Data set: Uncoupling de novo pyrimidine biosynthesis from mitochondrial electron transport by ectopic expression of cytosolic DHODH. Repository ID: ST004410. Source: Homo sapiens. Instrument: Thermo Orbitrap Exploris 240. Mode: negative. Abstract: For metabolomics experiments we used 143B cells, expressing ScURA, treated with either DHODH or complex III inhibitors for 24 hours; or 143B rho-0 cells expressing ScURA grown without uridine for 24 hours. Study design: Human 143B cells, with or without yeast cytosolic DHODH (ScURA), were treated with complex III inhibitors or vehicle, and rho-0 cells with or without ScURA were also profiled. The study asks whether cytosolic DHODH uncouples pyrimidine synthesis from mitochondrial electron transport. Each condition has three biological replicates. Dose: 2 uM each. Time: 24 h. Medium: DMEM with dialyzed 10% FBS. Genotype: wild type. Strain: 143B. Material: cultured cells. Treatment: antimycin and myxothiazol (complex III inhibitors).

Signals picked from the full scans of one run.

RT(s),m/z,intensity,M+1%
608,153.223,1.6e5,-
609,436.965,2.6e5,-
610,338.988,1.2e6,-
610,94.981,6.5e5,-
611,604.070,8.0e5,-
611,194.947,6.3e5,-
611,118.952,2.4e5,-
611,237.134,2.3e5,-
611,306.077,2.2e5,-
611,128.997,1.7e5,-
612,216.929,4.4e5,-
612,360.970,2.6e5,-
612,68.996,2.0e5,-
613,308.057,1.5e5,-
614,481.977,4.4e5,-
614,87.045,2.0e5,-
614,88.040,1.8e5,-
615,82.030,2.1e5,-
615,157.123,2.1e5,-
616,368.999,2.8e5,-
618,502.024,2.5e5,-
618,707.141,2.5e5,-
619,286.068,1.3e6,-
619,424.037,7.6e5,-
619,348.042,2.8e5,-
620,402.045,1.7e6,-
620,404.003,9.4e5,-
620,75.009,8.2e5,-
620,609.164,7.1e5,-
620,631.146,3.3e5,-
620,130.033,2.3e5,-
620,326.061,9.8e5,-
620,522.014,3.2e5,-
620,305.077,2.1e5,-
620,71.014,1.3e5,-
621,480.042,5.9e5,-
621,446.019,2.9e5,-
621,432.970,2.8e5,-
621,143.071,2.8e5,-
621,729.123,2.7e5,-
